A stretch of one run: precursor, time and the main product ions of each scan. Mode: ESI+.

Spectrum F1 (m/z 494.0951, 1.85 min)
m/z (Th): 51.0283 169.0258 180.0244 331.0422 331.2841 335.3018 337.0590 346.7439
Relative: 44 74 999 117 62 67 160 81

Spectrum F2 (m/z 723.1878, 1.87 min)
m/z (Th): 261.0279 279.0380 291.0381 321.0500 333.0485 351.0595 381.0733 399.0802 441.0310 441.0918
Relative: 395 203 158 347 63 127 530 428 61 999

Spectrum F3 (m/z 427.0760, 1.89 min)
m/z (Th): 189.0065 201.0068 219.0177 243.0177 261.0281 265.0226 279.0388 291.0385 321.0494 427.0748
Relative: 102 124 102 169 999 162 514 214 345 165

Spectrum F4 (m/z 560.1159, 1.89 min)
m/z (Th): 203.0525 218.0456 261.0286 277.0009 308.0303 321.0504 365.1054 380.0284 398.0397 470.0811
Relative: 140 271 100 108 74 84 999 114 71 354

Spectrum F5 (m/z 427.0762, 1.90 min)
m/z (Th): 170.9968 201.0065 219.0178 243.0177 261.0280 265.0228 279.0388 291.0385 321.0492 427.0766
Relative: 109 162 133 181 999 165 638 200 442 248

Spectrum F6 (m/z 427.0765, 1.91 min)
m/z (Th): 170.9965 201.0065 243.0173 261.0281 265.0233 273.0286 279.0386 291.0386 321.0490 427.0757
Relative: 92 120 156 999 132 109 639 205 354 241

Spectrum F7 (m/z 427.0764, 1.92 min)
m/z (Th): 189.0072 201.0070 219.0177 243.0176 261.0282 265.0233 279.0386 291.0387 321.0493 427.0757
Relative: 108 110 96 138 999 126 499 237 377 185

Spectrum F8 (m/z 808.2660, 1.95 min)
m/z (Th): 146.0812 164.0918 206.1022 297.1111 323.0914 341.1013 808.2654
Relative: 60 999 75 44 647 67 139

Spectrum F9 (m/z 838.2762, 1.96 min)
m/z (Th): 82.8736 146.0815 164.0918 206.1025 323.0909 353.1024 425.8634 494.8398 745.9014 838.2751
Relative: 63 76 999 121 444 116 57 62 95 109

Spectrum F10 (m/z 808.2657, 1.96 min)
m/z (Th): 146.0815 164.0918 206.1026 323.0914 341.1025 808.2686
Relative: 60 999 52 506 51 133

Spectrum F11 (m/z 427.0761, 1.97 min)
m/z (Th): 219.0186 237.0267 243.0181 261.0277 265.0225 273.0277 279.0382 291.0377 321.0495 427.0733
Relative: 92 77 164 999 140 107 558 159 322 273

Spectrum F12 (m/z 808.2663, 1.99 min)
m/z (Th): 146.0811 164.0918 206.1026 323.0910 341.1021 808.2698
Relative: 83 999 62 682 101 185

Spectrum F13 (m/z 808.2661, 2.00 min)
m/z (Th): 146.0813 164.0916 206.1025 297.1118 323.0912 341.1017 745.9738 808.2631
Relative: 59 999 81 44 608 82 40 155

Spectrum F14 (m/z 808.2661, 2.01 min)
m/z (Th): 146.0818 164.0916 206.1026 323.0912 341.1034 808.2634
Relative: 83 999 53 570 68 108

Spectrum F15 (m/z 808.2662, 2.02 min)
m/z (Th): 146.0814 164.0918 206.1018 323.0913 341.1014 808.2628
Relative: 72 999 80 657 74 114

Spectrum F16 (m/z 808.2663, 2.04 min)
m/z (Th): 146.0810 164.0918 206.1028 323.0915 341.1019 467.1334 746.0099 808.2657
Relative: 85 999 81 574 75 46 40 134

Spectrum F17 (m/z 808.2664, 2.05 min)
m/z (Th): 146.0814 164.0918 206.1026 323.0916 341.1025 745.9150 808.2670
Relative: 89 999 74 570 68 50 102

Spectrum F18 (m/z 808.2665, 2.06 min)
m/z (Th): 133.9210 146.0816 164.0917 206.1025 323.0917 341.1033 590.1794 627.9973 685.9111 808.2668
Relative: 40 84 999 91 651 89 42 53 49 205

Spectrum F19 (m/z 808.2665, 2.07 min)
m/z (Th): 146.0817 164.0918 206.1028 271.0968 291.0648 297.1135 323.0912 341.1020 745.7769 808.2645
Relative: 95 999 70 44 50 43 655 82 67 125

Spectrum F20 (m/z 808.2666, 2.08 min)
m/z (Th): 146.0813 164.0918 206.1027 323.0913 341.1007 808.2629
Relative: 74 999 60 588 109 123

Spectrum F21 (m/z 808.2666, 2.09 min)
m/z (Th): 146.0815 164.0918 206.1028 314.1306 323.0919 341.1014 808.2614
Relative: 80 999 62 42 551 69 109

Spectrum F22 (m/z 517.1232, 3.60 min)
m/z (Th): 219.0177 237.0285 309.0639 327.0746 369.0859 471.1176 489.1307
Relative: 68 78 161 496 58 999 64

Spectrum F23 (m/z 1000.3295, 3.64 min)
m/z (Th): 146.0815 164.0917 206.1028 323.0912 341.1007 368.0701 453.7327 745.8358 838.2857 1000.3298
Relative: 77 999 95 816 124 60 57 62 90 253

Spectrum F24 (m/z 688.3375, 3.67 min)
m/z (Th): 134.0964 148.1119 164.1069 287.1754 400.2587 551.3242
Relative: 43 999 100 123 98 67

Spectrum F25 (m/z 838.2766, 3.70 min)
m/z (Th): 70.0903 146.0810 164.0918 206.1016 308.0436 323.0906 327.1231 838.2750
Relative: 55 90 999 109 79 749 66 184

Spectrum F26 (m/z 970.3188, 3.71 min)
m/z (Th): 164.0917 201.0535 206.1028 291.0652 323.0910 341.1003 368.8321 589.5997 808.2593 970.3129
Relative: 999 56 59 59 561 110 60 60 118 188

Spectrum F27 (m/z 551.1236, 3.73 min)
m/z (Th): 148.1120 163.0389 287.1753 374.0761 400.2593 438.2391
Relative: 999 396 217 59 126 99

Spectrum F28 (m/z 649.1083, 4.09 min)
m/z (Th): 411.0373 429.0500 441.0526 447.0610 459.0580 471.0595 483.0594 501.0686 513.0698 531.0814
Relative: 306 999 379 127 155 373 211 213 487 394

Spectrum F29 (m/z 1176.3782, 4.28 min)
m/z (Th): 146.0814 164.0917 175.0387 177.0547 206.1020 207.0652 323.0912 676.2252 808.2610 1176.3784
Relative: 97 999 104 262 95 784 704 102 169 400

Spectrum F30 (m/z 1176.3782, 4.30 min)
m/z (Th): 146.0818 164.0917 175.0391 177.0550 207.0652 323.0908 676.2267 808.2620 1158.3595 1176.3749
Relative: 122 999 95 295 770 701 87 128 115 371

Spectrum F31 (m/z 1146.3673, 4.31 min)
m/z (Th): 146.0812 164.0917 177.0546 323.0914 341.1006 676.2250 772.2418 808.2604 1128.3413 1146.3738
Relative: 157 946 999 720 105 149 99 239 80 266

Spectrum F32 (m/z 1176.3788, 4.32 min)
m/z (Th): 146.0819 164.0916 177.0547 207.0650 323.0909 353.1030 581.0486 676.2294 808.2714 1176.3771
Relative: 137 999 333 753 529 86 73 104 126 302

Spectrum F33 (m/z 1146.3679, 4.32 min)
m/z (Th): 164.0918 177.0546 323.0908 341.1012 676.2208 772.2452 808.2678 970.3161 1128.3412 1146.3635
Relative: 999 965 653 112 107 106 206 108 111 273

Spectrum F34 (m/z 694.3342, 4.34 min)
m/z (Th): 145.0290 177.0546 234.1122 287.7836 322.2116 364.9062 518.2867 646.3196 676.3073 694.3346
Relative: 71 999 174 52 72 59 213 64 62 276

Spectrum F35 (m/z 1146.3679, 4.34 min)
m/z (Th): 145.0281 146.0810 164.0916 177.0545 206.1020 323.0912 676.2231 808.2659 970.3077 1146.3668
Relative: 88 139 930 999 82 685 182 230 86 339

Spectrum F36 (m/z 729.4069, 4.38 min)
m/z (Th): 86.0971 134.9006 315.2067 490.2688 508.2834 578.3002 701.4075 729.4068
Relative: 117 52 68 244 251 65 487 999

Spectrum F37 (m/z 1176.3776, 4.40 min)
m/z (Th): 146.0817 164.0917 175.0390 177.0546 207.0652 323.0912 676.2237 808.2672 838.2753 1176.3777
Relative: 148 999 113 348 747 649 106 156 86 359

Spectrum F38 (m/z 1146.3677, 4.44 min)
m/z (Th): 145.0283 146.0811 164.0917 177.0547 323.0912 341.1022 676.2248 808.2675 970.3173 1146.3618
Relative: 110 127 927 999 732 138 142 186 96 350

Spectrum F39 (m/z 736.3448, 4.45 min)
m/z (Th): 72.0815 167.0704 177.0545 234.1125 251.1384 305.1861 322.2123 397.1657 415.1376 736.3409
Relative: 190 413 230 530 199 340 999 79 116 106

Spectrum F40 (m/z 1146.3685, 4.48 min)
m/z (Th): 145.0288 146.0817 164.0919 177.0545 321.0982 323.0914 676.2235 808.2681 1128.3480 1146.3783
Relative: 104 98 907 999 94 773 125 125 100 321

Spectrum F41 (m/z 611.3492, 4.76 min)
m/z (Th): 195.0991 207.0988 223.1299 225.1093 237.1095 253.1401 283.1509 396.1762 439.2185 515.2709
Relative: 686 525 477 571 618 436 440 427 866 999

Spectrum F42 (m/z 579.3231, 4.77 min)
m/z (Th): 195.0987 207.0987 223.1303 225.1095 237.1092 239.1239 253.1402 396.1752 439.2170 515.2684
Relative: 404 492 546 784 999 387 617 465 892 649

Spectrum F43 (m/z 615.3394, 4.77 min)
m/z (Th): 69.9258 94.9321 148.1121 181.0045 192.1024 558.4838 615.3395
Relative: 42 43 999 44 287 55 193

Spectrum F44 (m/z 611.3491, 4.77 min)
m/z (Th): 195.0989 207.0989 223.1301 225.1093 237.1093 253.1405 283.1512 396.1747 439.2173 515.2700
Relative: 636 538 544 500 628 518 461 398 903 999

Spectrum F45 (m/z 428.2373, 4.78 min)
m/z (Th): 177.0884 207.0990 269.1366 290.1473 322.1732 334.1735 352.1838
Relative: 88 370 48 338 62 999 307

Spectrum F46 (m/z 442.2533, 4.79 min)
m/z (Th): 177.0887 184.0732 207.0990 234.1100 283.1518 322.1737 334.1733 352.1839
Relative: 106 248 570 54 148 51 999 207

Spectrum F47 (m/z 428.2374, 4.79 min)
m/z (Th): 177.0876 207.0990 234.1104 269.1375 290.1472 322.1737 334.1733 352.1844
Relative: 85 391 40 50 342 40 999 290

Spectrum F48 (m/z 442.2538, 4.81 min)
m/z (Th): 177.0886 184.0585 184.0730 204.7577 207.0988 234.1105 283.1512 322.1745 334.1737 352.1854
Relative: 139 61 284 58 515 81 172 53 999 227

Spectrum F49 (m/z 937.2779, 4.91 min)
m/z (Th): 175.0389 177.0548 325.0706 325.1075 337.0696 355.0809 379.0815 391.0821 409.0923 427.1030
Relative: 228 999 233 456 144 212 413 219 545 683

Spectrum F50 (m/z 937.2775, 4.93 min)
m/z (Th): 175.0391 177.0547 325.0708 325.1073 337.0708 355.0814 379.0813 391.0815 409.0919 427.1025
Relative: 283 999 293 671 214 200 357 277 566 839

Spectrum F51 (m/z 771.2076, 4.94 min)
m/z (Th): 145.0286 177.0546 207.0659 325.0701 337.0701 355.0824 379.0816 409.0934 421.0905 457.1145
Relative: 80 999 103 139 92 151 142 129 80 221

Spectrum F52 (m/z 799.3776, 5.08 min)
m/z (Th): 127.0392 164.1070 303.8347 368.1725 412.1602 551.3248 719.3550 745.8419 799.3887
Relative: 50 999 42 60 329 355 43 72 47

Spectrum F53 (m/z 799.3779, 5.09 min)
m/z (Th): 94.0183 164.1072 226.0170 412.1611 447.1979 551.3219 645.9027 781.2720
Relative: 47 999 43 237 49 429 46 46

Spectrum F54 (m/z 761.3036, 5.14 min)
m/z (Th): 164.0706 166.0865 182.0815 285.1232 303.1341 308.1132 313.1190 315.1341 326.1234 745.9321
Relative: 999 175 199 666 117 184 170 295 194 117

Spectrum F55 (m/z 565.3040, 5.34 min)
m/z (Th): 100.1126 159.2088 164.0716 205.0753 223.1083 290.1644 537.3063 541.2537 561.5665 565.3019
Relative: 145 71 123 108 133 64 626 70 71 999

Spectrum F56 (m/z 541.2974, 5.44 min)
m/z (Th): 119.0772 165.0883 177.0882 195.0988 207.0988 227.1247 253.1414 283.1512 301.1624 379.2441
Relative: 44 70 319 196 999 55 55 692 70 79

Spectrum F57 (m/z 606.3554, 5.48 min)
m/z (Th): 145.0278 177.0549 180.1747 234.1122 303.1690 305.1859 328.8604 412.2967 430.3071 606.3542
Relative: 53 719 999 135 43 214 42 133 581 666

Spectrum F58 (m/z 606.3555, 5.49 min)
m/z (Th): 70.0657 133.0738 145.0275 177.0547 180.1746 234.1128 305.1859 412.2947 430.3071 606.3533
Relative: 61 83 81 872 999 190 216 138 617 841

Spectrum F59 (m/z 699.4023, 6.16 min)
m/z (Th): 207.0988 223.1309 237.1094 253.1416 267.1203 283.1513 313.1609 315.1776 485.2609 515.2698
Relative: 668 388 601 504 507 999 245 246 286 289

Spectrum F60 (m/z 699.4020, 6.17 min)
m/z (Th): 207.0987 223.1299 237.1092 253.1405 267.1200 283.1510 301.1621 313.1620 315.1777 515.2693
Relative: 662 298 562 528 589 999 185 232 234 230

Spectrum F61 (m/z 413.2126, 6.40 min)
m/z (Th): 118.0670 164.8443 194.1011 334.8680 413.2108
Relative: 56 62 63 62 999

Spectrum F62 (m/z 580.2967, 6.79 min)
m/z (Th): 155.0704 173.0808 241.1070 259.1181 277.1279 345.1538 363.1653 498.9332 512.9496 580.2947
Relative: 521 168 117 253 109 182 124 999 196 283

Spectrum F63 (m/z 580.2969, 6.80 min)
m/z (Th): 155.0703 173.0816 259.1172 345.1526 363.1635 431.1894 498.9325 512.9498 568.3625 580.2980
Relative: 369 66 201 127 95 82 999 170 74 201

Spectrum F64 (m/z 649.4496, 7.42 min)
m/z (Th): 131.1065 177.0883 193.1198 207.0989 223.1301 251.1256 253.1407 269.1718 299.1822 369.2243
Relative: 52 999 360 551 946 41 592 75 57 58

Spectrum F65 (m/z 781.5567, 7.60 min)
m/z (Th): 184.0733 185.0768 781.5552
Relative: 999 128 155

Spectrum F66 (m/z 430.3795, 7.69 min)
m/z (Th): 163.1117 164.0833 165.0910 166.0944 205.1226 430.3801
Relative: 32 219 495 68 76 999

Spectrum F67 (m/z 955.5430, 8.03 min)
m/z (Th): 513.1771 523.1562 555.1876 572.1906 573.1981 596.2166 609.1977 627.2084 645.2192 677.2446
Relative: 117 66 999 592 129 57 75 955 811 215

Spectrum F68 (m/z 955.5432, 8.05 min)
m/z (Th): 513.1775 523.1537 555.1878 572.1904 573.1989 595.1813 609.1985 627.2087 645.2192 677.2441
Relative: 108 66 999 695 110 65 100 979 884 281

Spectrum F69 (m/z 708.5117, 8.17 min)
m/z (Th): 439.2032 495.2657 551.3286 607.3918 663.4534
Relative: 124 984 999 846 562

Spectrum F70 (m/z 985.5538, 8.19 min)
m/z (Th): 543.1879 557.2031 571.1819 602.2010 620.2099 643.2062 661.2139 675.2295 707.2555 985.5415
Relative: 181 51 44 421 52 135 54 999 222 61

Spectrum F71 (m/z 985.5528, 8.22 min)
m/z (Th): 543.1881 557.2030 571.1794 602.2009 620.2105 643.2062 661.2161 675.2297 707.2548 985.5384
Relative: 151 54 40 409 55 124 53 999 201 55

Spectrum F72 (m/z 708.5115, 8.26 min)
m/z (Th): 439.2021 495.2656 551.3282 607.3909 663.4529
Relative: 129 945 999 842 544

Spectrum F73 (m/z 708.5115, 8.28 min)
m/z (Th): 439.2029 495.2655 551.3280 607.3906 663.4530
Relative: 126 940 999 920 555

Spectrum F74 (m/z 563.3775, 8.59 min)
m/z (Th): 90.0045 131.1071 177.0883 193.1213 207.0990 223.1302 227.2255 253.1408 283.1508 329.1929
Relative: 41 52 999 97 916 501 48 616 193 95

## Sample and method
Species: Aglaonema commutatum
Acquired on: Orbitrap Fusion
Setting: botanical garden, adult live plants
Material: leaf
Dataset: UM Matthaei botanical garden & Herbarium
